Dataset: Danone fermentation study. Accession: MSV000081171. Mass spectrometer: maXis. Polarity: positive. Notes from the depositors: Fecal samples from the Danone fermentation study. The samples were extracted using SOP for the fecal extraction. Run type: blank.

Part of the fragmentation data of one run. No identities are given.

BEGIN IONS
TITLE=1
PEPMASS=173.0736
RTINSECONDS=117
83.9483 48
96.0889 60
98.0924 60
98.9991 62
110.1048 55
111.0447 81
118.0654 64
119.0773 45
125.9866 67
132.0074 38
144.0797 48
149.9379 52
150.0174 100
161.0626 71
165.0456 62
END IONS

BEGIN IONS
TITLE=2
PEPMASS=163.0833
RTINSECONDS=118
77.0364 46
105.0174 32
105.0338 100
105.0681 31
107.0418 35
127.0934 32
139.9850 31
141.0177 52
144.9978 31
146.9879 37
END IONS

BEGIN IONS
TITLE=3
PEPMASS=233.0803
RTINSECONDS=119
95.0477 6
105.0280 5
106.0400 9
159.9697 5
160.9939 4
163.0321 4
175.0732 4
178.9936 5
181.0282 6
189.0195 5
196.9795 4
197.0096 14
197.9752 4
207.0547 5
209.0724 12
215.0252 16
221.0780 7
233.0787 100
END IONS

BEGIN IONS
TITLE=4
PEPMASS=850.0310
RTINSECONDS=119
245.9404 6
319.9348 5
543.9616 9
563.9664 6
603.3977 4
675.9762 10
676.9681 5
807.9994 100
809.0038 17
810.0220 6
END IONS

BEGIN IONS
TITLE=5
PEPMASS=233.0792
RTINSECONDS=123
104.9777 8
105.0327 23
119.0867 9
129.0895 7
152.1105 9
156.9798 9
178.9998 9
180.9941 11
190.9332 11
191.0338 10
194.0099 9
209.0660 27
215.0213 13
215.1376 8
218.0673 19
221.0707 9
223.0616 8
233.0781 100
END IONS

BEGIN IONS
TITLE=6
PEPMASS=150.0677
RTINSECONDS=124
104.0110 11
105.0343 100
110.0101 14
124.1101 17
128.0116 13
132.0041 25
140.9499 12
END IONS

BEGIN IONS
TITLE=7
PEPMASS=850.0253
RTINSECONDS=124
228.9742 5
246.9189 5
276.9446 4
421.3522 4
431.9589 5
451.9561 5
543.9599 4
675.9815 7
693.9804 5
808.0051 100
809.0015 23
END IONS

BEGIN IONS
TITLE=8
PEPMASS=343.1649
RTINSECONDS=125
105.0347 27
163.0430 5
163.0749 100
164.0783 11
230.9759 4
END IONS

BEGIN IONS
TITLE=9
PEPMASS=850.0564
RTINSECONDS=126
360.9320 5
543.9575 4
655.9836 7
661.2535 4
675.9856 6
807.9349 9
807.9980 100
809.0073 15
END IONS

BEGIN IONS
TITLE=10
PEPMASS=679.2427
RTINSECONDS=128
337.1040 44
338.1060 6
365.1373 100
366.1396 28
367.1380 6
END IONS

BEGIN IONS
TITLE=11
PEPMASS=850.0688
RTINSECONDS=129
245.9359 7
451.9569 6
675.9847 5
695.9835 5
808.0023 100
809.0002 24
END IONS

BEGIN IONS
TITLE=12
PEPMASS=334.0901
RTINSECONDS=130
105.0339 9
149.0599 100
150.0629 13
END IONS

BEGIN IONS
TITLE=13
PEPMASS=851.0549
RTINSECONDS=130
204.8444 4
318.9389 4
409.9523 4
431.9545 5
563.9638 5
675.9775 15
696.0143 5
807.8083 5
807.9986 100
808.9985 16
811.0045 5
851.0422 8
END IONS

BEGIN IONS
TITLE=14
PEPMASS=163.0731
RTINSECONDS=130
101.0220 5
105.0317 46
114.0018 6
116.0598 4
117.9827 6
118.9980 6
127.0402 8
134.0199 9
163.0755 100
END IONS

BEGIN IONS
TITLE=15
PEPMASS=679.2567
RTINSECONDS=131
337.1053 71
338.1023 7
365.1359 100
366.1461 13
398.8759 4
597.9563 5
END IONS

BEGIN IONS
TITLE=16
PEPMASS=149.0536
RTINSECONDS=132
91.0234 8
105.0330 100
120.0933 9
121.0385 6
127.0375 9
132.0058 5
139.1750 9
143.0262 4
144.9832 5
END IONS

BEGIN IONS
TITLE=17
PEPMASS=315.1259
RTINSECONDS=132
105.0335 10
149.0597 100
150.0645 16
END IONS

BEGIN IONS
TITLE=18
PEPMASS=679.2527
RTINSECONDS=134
105.0325 7
337.1057 48
338.1070 18
365.1349 100
366.1401 31
367.1329 5
END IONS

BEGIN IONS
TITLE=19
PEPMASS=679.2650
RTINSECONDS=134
337.1064 56
338.1073 10
365.1364 100
366.1362 14
END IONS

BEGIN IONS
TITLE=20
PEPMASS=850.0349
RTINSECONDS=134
222.9549 4
227.9272 6
236.9628 4
245.9410 7
320.9192 8
339.9409 5
348.9754 5
563.9609 5
583.9795 5
650.4324 4
675.9826 7
808.0029 100
809.0099 29
810.0234 6
850.0450 22
END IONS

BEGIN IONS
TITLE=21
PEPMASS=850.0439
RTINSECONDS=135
245.9410 5
431.9412 4
523.9639 4
543.9555 5
675.9779 11
808.0034 100
808.9988 15
809.9992 6
850.0430 21
END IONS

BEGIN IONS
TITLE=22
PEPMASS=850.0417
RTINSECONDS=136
227.9261 5
245.9369 8
248.9186 5
267.9959 4
341.0525 4
451.9545 4
563.9611 6
655.9838 5
656.9906 5
675.9713 9
695.9926 6
719.6088 5
787.0169 4
808.0060 100
808.9402 4
809.0031 28
850.0466 28
END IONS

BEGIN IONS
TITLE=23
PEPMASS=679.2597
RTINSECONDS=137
337.1060 44
338.1101 8
365.1364 100
366.1401 11
END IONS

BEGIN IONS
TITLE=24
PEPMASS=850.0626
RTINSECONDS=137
675.9762 7
807.9987 100
809.0040 19
809.9846 5
END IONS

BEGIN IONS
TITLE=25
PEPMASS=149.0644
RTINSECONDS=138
87.0405 8
89.0537 8
91.0530 6
104.9836 6
105.0331 100
106.0299 8
118.9174 7
122.0222 28
125.0551 11
132.0016 6
END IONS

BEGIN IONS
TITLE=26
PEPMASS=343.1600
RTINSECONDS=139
105.0335 15
163.0760 100
164.0802 12
END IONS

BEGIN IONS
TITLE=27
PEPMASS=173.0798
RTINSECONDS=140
84.9579 5
112.9874 7
123.0518 10
130.0085 10
133.9798 9
136.9301 8
136.9461 9
144.8368 12
149.9442 7
150.0151 7
160.0754 7
173.0765 100
END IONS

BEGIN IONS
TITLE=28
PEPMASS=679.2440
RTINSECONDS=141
337.1063 38
338.1032 5
365.1359 100
366.1401 22
367.1415 6
597.9510 8
END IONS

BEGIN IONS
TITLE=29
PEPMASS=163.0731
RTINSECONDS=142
80.9415 10
93.0589 7
105.0332 46
106.0123 7
139.9839 7
151.0373 10
163.0748 100
END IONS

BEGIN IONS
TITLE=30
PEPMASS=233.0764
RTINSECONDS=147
105.0337 28
132.9594 6
186.0120 11
190.1005 6
196.0193 10
197.0120 11
202.0809 6
209.0648 41
215.0219 6
216.0713 8
217.0654 6
233.0771 100
END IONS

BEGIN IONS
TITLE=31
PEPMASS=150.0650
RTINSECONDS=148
105.0104 22
105.0334 100
106.0376 11
113.9419 18
116.8704 20
120.0432 13
122.0145 22
134.9451 12
146.0222 23
150.0613 90
END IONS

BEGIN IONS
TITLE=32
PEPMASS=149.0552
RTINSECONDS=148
84.9582 6
103.0460 6
105.0332 100
106.0317 7
122.0163 11
128.0182 4
END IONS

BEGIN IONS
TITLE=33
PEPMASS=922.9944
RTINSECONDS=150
175.9886 7
229.9211 13
247.9326 28
299.9264 7
319.9314 9
321.9279 20
339.9389 8
341.9339 10
433.9419 14
453.9495 20
543.9622 7
545.9577 9
565.9616 30
657.9689 14
677.9774 72
678.9828 10
789.9889 100
790.9880 13
END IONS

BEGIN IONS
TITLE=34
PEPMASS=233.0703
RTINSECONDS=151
95.0853 23
105.0167 19
105.0352 100
161.0129 24
175.1187 20
179.0052 39
183.1615 24
191.9163 23
197.0222 31
209.0797 35
212.9624 19
218.0630 25
END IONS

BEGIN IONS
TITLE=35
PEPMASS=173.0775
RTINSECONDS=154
84.9601 6
88.0151 6
120.9052 7
122.0142 6
130.9728 8
131.9963 9
141.0896 8
148.9761 15
150.0150 43
151.0155 7
154.0961 9
154.9432 6
154.9653 6
155.9759 5
163.0824 6
173.0776 100
END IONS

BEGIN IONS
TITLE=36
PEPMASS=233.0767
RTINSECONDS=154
77.0385 8
97.1010 4
99.9674 8
105.0417 7
145.0244 10
154.9447 8
163.0752 17
177.0020 7
179.0040 6
186.1293 5
190.9922 5
197.0108 11
197.8263 6
209.0681 16
215.0160 13
227.9987 4
233.0796 100
END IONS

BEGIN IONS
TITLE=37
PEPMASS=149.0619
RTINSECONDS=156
84.9594 1
95.0534 1
95.0845 1
105.0336 11
118.0438 2
126.9669 1
132.0050 1
144.0344 2
149.0598 100
END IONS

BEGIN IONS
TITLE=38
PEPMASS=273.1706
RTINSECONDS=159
85.1006 9
107.0702 8
128.0257 12
139.1319 7
155.0016 6
166.9627 6
204.0961 7
231.0004 13
232.9047 8
242.0783 7
243.1159 5
244.9348 5
257.1922 6
273.1686 100
END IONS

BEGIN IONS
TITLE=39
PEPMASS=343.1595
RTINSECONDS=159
105.0322 56
152.9734 6
163.0744 100
164.0816 17
200.9370 6
211.8886 6
241.0333 5
261.0344 8
276.0503 5
296.1019 4
319.0452 5
324.0452 5
341.2723 4
END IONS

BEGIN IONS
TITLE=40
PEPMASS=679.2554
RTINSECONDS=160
337.1013 35
338.1074 8
365.1367 100
366.1384 19
END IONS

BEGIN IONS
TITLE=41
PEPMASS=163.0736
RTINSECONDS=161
77.0372 4
100.9857 6
101.0953 5
105.0325 42
110.0387 9
113.1333 4
122.0255 4
133.0732 5
140.0371 10
163.0756 100
END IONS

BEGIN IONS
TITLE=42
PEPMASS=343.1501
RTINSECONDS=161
105.0340 31
163.0443 5
163.0754 100
164.0849 12
341.2733 6
END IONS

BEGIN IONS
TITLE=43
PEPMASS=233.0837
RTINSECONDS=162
93.8889 22
105.0344 100
149.0145 31
164.0381 22
176.9819 19
181.0371 28
193.0995 24
206.1058 16
215.0056 19
217.1076 40
218.0674 21
227.9526 46
END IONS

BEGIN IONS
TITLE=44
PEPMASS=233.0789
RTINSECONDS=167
101.0619 7
105.0257 13
163.0307 11
171.1187 10
197.0125 6
207.0495 6
209.0617 16
212.0766 5
215.0226 27
218.0670 11
233.0796 100
END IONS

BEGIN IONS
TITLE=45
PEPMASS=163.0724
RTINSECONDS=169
84.9624 5
105.0348 55
135.1176 8
135.9389 5
139.9794 9
160.0706 7
163.0745 100
END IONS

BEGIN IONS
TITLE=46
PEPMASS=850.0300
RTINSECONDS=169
451.9505 10
543.9662 6
563.9609 5
675.9908 11
807.9201 7
808.0020 100
809.0095 25
END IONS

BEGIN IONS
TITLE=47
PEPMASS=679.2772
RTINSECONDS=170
337.0697 8
337.1055 55
338.1096 13
365.1368 100
366.1377 20
367.1372 4
END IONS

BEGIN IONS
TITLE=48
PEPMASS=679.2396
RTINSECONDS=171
337.1033 67
338.1082 14
365.1365 100
366.1367 25
367.1386 5
END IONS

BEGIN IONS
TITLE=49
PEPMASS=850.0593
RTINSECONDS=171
245.9373 5
339.9385 6
359.9350 5
451.9455 4
563.9550 5
675.9923 7
808.0010 100
809.0022 19
810.0106 4
END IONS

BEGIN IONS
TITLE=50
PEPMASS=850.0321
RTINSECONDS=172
431.9383 7
449.9510 4
655.9839 7
675.9921 5
677.0007 4
808.0006 100
809.0080 19
810.0015 4
END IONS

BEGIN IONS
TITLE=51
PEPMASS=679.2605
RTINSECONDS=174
337.0576 7
337.1024 50
338.1076 13
339.1036 5
365.1365 100
366.1385 24
367.1429 4
END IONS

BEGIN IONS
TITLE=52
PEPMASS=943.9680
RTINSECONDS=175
189.0158 56
316.9647 56
325.0032 63
346.0808 66
358.8474 59
387.8307 56
409.9697 78
466.4493 61
467.8931 85
504.3920 68
543.9308 59
596.9393 56
651.1338 95
701.4412 80
712.3239 73
713.8812 83
923.9857 100
928.9058 59
END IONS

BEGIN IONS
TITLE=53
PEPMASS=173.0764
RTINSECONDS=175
99.0616 6
105.0317 9
130.0604 6
132.0043 6
138.0583 7
150.0141 19
156.9345 6
173.0769 100
END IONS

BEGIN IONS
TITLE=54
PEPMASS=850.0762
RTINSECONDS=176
245.9343 7
319.9321 5
339.0139 4
429.9507 4
563.9753 5
675.9753 13
677.9706 5
807.9016 4
808.0006 100
809.0005 24
END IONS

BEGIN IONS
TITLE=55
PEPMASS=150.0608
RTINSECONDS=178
105.0331 100
106.0352 14
122.0223 7
132.0036 9
133.0039 8
138.9288 6
150.0608 41
END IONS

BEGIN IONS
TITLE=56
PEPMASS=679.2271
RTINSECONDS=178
337.1045 54
338.1124 14
365.1360 100
366.1399 21
367.1423 4
END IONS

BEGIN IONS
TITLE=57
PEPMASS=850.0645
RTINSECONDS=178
175.9857 5
245.9410 4
391.9337 4
451.9660 7
675.9839 7
808.0014 100
809.0084 25
END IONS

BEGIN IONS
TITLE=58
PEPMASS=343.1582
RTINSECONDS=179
105.0331 33
163.0750 100
164.0787 16
END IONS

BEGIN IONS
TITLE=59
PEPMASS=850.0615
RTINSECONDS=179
183.9540 5
245.9387 4
365.1351 5
412.0044 5
431.9495 5
563.9633 6
655.9679 8
675.9844 10
729.7888 4
801.5649 4
807.9231 4
808.0043 100
809.0126 18
END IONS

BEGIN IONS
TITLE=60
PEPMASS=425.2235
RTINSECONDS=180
138.0953 8
162.9855 9
180.0208 8
197.0142 16
201.0000 7
228.9100 10
237.0489 9
252.9154 8
261.9095 10
288.8470 8
295.9221 6
324.0747 9
327.0135 7
360.9725 7
365.1987 19
367.1821 9
382.1495 11
425.2196 100
END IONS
